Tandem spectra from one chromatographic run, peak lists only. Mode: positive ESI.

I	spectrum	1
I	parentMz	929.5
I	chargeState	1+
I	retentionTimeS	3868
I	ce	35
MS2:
299.0;14.0
371.1;4.7
581.3;9.1
686.5;24.0
723.2;16.6
728.2;15.6
741.4;38.5
806.6;23.8
813.3;8.0
883.3;15.0
897.5;100.0
899.2;74.0
908.6;13.8
911.2;49.2

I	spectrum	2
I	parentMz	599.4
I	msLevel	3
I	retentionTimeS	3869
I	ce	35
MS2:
187.3;3.4
189.2;6.8
204.1;6.2
217.5;3.5
247.2;10.5
281.2;14.1
347.1;7.6
351.0;18.2
405.5;2.0
423.5;37.7
441.2;19.2
581.5;100.0

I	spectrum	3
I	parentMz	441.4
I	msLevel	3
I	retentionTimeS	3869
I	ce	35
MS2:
272.4;75.4
423.8;100.0

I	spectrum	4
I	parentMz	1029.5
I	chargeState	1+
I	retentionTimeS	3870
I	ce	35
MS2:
337.0;6.2
411.0;16.7
499.9;100.0
656.8;74.6
689.4;19.8
985.2;15.1

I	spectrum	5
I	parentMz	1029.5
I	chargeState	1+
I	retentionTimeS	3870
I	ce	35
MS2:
991.9;100.0

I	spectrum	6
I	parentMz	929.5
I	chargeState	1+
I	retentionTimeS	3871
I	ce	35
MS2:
426.4;88.0
664.1;37.9
817.8;100.0

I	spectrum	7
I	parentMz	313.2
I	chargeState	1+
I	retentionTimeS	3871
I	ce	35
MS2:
165.0;3.4
171.0;2.2
183.0;5.8
185.1;8.2
203.0;23.3
240.3;2.1
277.3;36.6
295.2;100.0

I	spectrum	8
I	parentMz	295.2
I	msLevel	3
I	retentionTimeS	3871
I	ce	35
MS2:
195.0;17.0
217.1;4.5
241.1;5.8
253.2;13.6
259.1;8.3
277.3;100.0

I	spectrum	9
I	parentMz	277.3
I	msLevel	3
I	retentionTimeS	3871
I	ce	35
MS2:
93.0;6.4
107.1;8.3
121.0;34.2
135.0;34.3
149.1;33.9
163.2;41.8
165.0;14.3
179.3;7.8
181.0;3.9
189.2;10.5
203.0;20.0
221.1;58.2
241.3;14.9
259.3;100.0

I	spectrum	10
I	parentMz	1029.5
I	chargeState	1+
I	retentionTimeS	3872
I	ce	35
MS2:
421.5;45.9
577.2;35.8
751.3;36.6
918.0;23.6
1011.2;21.2
1011.9;64.8
1012.7;100.0

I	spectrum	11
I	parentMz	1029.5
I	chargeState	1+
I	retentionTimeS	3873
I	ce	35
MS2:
458.7;37.4
737.6;100.0
839.1;37.3

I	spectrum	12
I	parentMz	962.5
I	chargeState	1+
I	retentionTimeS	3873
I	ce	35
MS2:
425.5;81.2
600.3;61.6
601.8;100.0
903.5;31.6

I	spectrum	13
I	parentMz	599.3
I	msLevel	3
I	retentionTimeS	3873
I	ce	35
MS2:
199.0;14.6
203.2;29.8
227.4;64.4
230.8;52.4
257.4;98.3
353.0;41.3
361.7;54.3
368.7;32.2
383.3;63.0
403.0;28.6
423.6;100.0
441.7;58.0
511.9;38.0
581.9;18.3

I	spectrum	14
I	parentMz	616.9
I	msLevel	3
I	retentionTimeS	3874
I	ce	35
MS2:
573.6;100.0

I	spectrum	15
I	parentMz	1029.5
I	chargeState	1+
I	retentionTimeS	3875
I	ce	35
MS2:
693.2;75.0
817.6;100.0

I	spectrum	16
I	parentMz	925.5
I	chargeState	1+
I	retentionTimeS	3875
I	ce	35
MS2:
652.8;100.0
703.5;63.8
745.2;36.1

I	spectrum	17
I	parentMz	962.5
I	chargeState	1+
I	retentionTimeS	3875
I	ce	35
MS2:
444.7;70.7
474.7;100.0
601.5;21.5
602.2;22.0
825.0;22.6
846.8;41.3
921.3;33.7
927.8;27.1
944.7;10.8

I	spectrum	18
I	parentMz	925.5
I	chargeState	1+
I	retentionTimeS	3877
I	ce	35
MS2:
527.5;43.3
566.0;15.7
680.2;100.0
688.6;21.5
835.1;47.3
851.4;18.0

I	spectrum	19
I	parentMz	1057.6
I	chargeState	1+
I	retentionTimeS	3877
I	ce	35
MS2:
418.1;30.0
469.9;45.3
606.9;12.4
827.4;25.8
1021.3;100.0
1040.0;36.6

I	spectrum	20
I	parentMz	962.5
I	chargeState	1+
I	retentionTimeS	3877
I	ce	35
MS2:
551.9;80.0
601.1;100.0

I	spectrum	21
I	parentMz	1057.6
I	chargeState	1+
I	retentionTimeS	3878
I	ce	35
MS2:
354.2;26.8
387.4;54.0
416.0;30.3
812.0;19.9
857.3;49.0
1040.4;75.9
1042.6;100.0

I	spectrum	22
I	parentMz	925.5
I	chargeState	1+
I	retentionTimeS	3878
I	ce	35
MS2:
371.2;100.0
739.9;88.0
907.6;90.9

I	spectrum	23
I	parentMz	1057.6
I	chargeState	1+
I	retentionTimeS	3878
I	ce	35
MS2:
560.6;100.0

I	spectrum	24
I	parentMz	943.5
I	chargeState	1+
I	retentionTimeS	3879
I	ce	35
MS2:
423.1;84.4
473.6;26.6
551.3;25.0
599.4;100.0
602.0;15.3
703.5;16.5
721.4;31.8
823.9;16.9
883.7;15.4
903.0;23.2

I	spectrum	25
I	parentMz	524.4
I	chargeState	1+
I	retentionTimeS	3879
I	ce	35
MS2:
184.0;22.8
341.1;4.0
359.2;5.0
407.1;5.2
408.0;17.9
480.8;4.0
482.2;2.9
506.4;100.0
507.1;3.9
508.9;8.0

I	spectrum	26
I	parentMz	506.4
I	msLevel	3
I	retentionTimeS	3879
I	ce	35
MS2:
311.3;3.3
419.2;2.4
447.3;100.0
488.4;7.9

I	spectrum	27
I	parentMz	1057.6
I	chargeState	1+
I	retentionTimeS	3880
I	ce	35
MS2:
546.3;24.0
708.3;16.3
767.7;34.7
815.6;11.4
898.6;14.2
927.6;22.4
953.3;14.9
959.6;61.3
1015.4;100.0
1045.9;4.6

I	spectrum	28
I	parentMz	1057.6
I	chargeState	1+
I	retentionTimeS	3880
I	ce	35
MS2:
290.1;8.3
876.4;41.5
1024.7;100.0
1040.8;42.8

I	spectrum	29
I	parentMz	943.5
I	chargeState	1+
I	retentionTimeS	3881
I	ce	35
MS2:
381.0;44.8
616.5;47.0
860.4;100.0
879.1;28.5
884.5;37.0
885.3;63.4
925.6;35.3

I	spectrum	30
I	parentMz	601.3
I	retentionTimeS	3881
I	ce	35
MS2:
204.5;18.6
270.4;6.4
299.3;19.1
305.2;22.0
357.2;34.3
367.1;6.7
383.2;11.3
406.2;21.4
422.9;27.7
423.6;15.3
424.5;14.4
447.2;22.9
471.2;11.3
492.8;9.0
527.2;14.4
535.9;11.2
541.3;35.0
555.4;8.9
565.4;64.1
573.9;99.3
582.4;63.5
583.4;100.0

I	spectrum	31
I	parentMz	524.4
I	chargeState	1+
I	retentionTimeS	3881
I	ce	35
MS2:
184.1;13.9
271.2;2.1
277.3;2.1
324.8;5.5
337.9;2.9
411.5;2.3
506.5;100.0

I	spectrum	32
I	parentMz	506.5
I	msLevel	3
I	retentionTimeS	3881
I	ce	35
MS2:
311.2;3.6
323.5;4.7
372.9;10.3
407.2;12.9
447.4;100.0

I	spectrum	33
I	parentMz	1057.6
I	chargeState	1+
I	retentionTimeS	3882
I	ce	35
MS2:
923.9;36.5
928.5;100.0
1016.2;21.0
1040.8;53.0

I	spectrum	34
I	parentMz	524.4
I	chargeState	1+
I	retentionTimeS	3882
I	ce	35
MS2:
184.0;31.0
370.3;2.0
371.6;2.3
411.0;4.8
419.9;4.7
488.6;2.4
502.8;11.7
506.5;100.0

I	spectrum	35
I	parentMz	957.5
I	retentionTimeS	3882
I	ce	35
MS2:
433.5;100.0
659.1;58.8

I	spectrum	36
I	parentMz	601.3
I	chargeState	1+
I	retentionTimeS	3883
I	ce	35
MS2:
207.8;7.8
219.2;15.6
220.5;8.3
237.1;7.0
241.3;19.2
339.3;16.0
340.6;22.6
365.6;6.6
392.8;11.1
424.6;11.6
425.4;33.8
484.7;13.5
502.6;7.3
509.5;23.0
517.4;10.7
528.2;7.6
541.5;30.9
542.4;16.9
563.3;9.1
565.1;55.4
582.8;100.0
584.0;48.0

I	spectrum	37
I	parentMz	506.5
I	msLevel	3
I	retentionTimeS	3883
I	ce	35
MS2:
160.5;2.2
267.3;9.5
311.3;8.0
323.7;13.8
392.8;4.7
447.2;100.0
490.5;4.5

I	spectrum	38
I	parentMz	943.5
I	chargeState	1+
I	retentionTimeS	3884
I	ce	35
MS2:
605.3;23.2
700.9;69.8
751.5;22.4
797.3;50.4
801.8;21.9
878.4;90.9
908.0;20.7
929.8;27.9
930.9;100.0

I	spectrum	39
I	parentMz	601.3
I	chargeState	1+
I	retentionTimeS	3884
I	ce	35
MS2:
213.9;10.3
297.3;4.0
301.2;5.8
325.0;6.8
338.0;11.4
379.3;3.6
423.5;9.3
434.5;7.1
442.5;5.6
482.7;12.8
489.5;13.5
493.0;4.5
499.4;6.4
500.6;14.4
511.1;3.7
526.4;5.3
543.0;8.1
551.8;6.4
557.3;7.6
565.3;16.5
583.1;100.0
583.8;7.5

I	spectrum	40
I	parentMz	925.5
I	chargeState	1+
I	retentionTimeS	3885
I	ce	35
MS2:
442.2;66.0
494.6;14.9
726.3;71.2
857.5;67.5
858.2;50.7
866.4;17.2
894.4;35.5
910.2;100.0
911.4;8.9

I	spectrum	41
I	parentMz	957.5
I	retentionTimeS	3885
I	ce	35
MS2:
640.3;68.7
646.6;10.5
752.9;40.1
889.6;33.3
915.3;100.0
939.2;33.3

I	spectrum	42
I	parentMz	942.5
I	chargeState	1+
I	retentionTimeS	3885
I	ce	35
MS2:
479.3;21.9
499.1;87.7
686.8;22.4
812.1;87.8
884.6;60.4
906.2;66.2
910.3;100.0

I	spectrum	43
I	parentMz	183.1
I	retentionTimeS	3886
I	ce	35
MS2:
128.9;10.1
146.8;43.6
164.9;100.0

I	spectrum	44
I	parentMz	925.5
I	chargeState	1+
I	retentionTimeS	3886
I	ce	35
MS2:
301.5;41.2
302.2;100.0
370.4;59.0
548.7;21.0
575.9;15.7
683.1;14.4
813.0;77.9
827.0;88.4
836.3;64.4
892.6;27.8

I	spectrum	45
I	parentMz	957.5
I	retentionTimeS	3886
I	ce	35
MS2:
645.0;5.7
706.9;9.7
736.7;17.4
772.7;37.1
774.6;41.7
804.7;4.4
812.0;24.7
825.9;7.1
833.9;100.0
870.0;9.8
912.5;17.6
933.2;6.9
934.8;27.3
939.7;31.6

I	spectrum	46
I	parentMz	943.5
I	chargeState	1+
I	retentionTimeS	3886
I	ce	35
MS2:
424.4;13.1
679.9;12.4
703.9;100.0
721.4;17.5
776.4;4.3
795.8;42.7
798.1;16.8
815.6;23.0
826.0;15.0
826.7;16.8
859.4;27.4
863.5;10.4
864.3;3.4
886.3;5.7
898.1;9.6
921.3;43.5
922.6;35.2
926.8;13.1

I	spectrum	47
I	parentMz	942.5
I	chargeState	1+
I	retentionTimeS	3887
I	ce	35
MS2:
286.3;35.3
424.1;36.4
425.2;23.3
440.2;24.3
462.0;34.8
490.1;38.0
559.5;8.8
600.8;11.2
621.0;30.8
710.9;54.4
724.4;58.9
760.2;22.7
770.7;32.1
810.3;19.8
862.6;9.6
882.7;100.0
897.3;9.3
924.1;37.2

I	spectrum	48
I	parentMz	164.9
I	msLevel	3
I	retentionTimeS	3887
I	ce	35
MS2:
86.8;3.3
129.0;29.7
146.9;100.0

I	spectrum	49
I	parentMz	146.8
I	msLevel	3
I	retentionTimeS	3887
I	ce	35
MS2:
69.0;100.0
71.2;9.8
110.9;24.4
129.1;64.6

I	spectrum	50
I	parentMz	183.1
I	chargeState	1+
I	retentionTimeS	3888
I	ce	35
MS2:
128.9;9.3
146.8;49.0
164.9;100.0

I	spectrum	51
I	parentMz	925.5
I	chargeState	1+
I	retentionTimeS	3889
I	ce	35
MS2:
435.9;10.9
640.9;21.1
718.0;21.2
754.3;35.9
787.3;50.6
868.3;25.6
888.0;27.6
890.8;6.7
892.3;100.0

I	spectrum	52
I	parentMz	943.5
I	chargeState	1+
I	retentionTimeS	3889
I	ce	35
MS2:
355.8;17.7
368.0;39.6
433.8;20.9
573.6;29.4
577.0;29.2
643.5;10.1
666.0;47.2
689.4;19.9
751.6;100.0
771.1;12.2
826.6;31.5
856.8;91.8
865.5;70.2
908.5;19.9
926.5;33.9

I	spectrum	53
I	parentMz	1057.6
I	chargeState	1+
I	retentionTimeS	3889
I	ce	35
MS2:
841.5;100.0
856.5;11.4

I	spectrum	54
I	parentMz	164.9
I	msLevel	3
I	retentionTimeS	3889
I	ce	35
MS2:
129.0;16.7
146.9;100.0

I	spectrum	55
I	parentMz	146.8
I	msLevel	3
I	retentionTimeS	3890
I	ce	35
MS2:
69.0;100.0
84.1;5.1
101.0;14.6
111.0;19.3
129.0;51.1

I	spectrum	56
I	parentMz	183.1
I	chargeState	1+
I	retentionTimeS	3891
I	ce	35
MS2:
128.9;11.5
146.8;42.1
164.9;100.0

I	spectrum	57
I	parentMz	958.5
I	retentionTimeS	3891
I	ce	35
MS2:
280.1;57.6
465.9;34.0
634.3;26.1
771.8;14.5
861.1;44.0
922.8;21.2
940.1;100.0

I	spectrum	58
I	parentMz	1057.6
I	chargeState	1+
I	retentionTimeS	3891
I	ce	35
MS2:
420.8;34.1
664.3;69.4
999.2;100.0

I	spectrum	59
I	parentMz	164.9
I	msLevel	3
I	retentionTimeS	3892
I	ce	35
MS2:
110.9;2.6
128.9;23.3
146.9;100.0

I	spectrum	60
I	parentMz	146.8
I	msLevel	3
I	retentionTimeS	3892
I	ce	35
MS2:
68.9;100.0
110.9;4.0
118.8;6.9
129.0;26.4

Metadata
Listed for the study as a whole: food metagenome, blank sample
Acquired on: LTQ-FT (Thermo Fisher Scientific)
Sample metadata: organism: food metagenome; food: Pork hum
Study: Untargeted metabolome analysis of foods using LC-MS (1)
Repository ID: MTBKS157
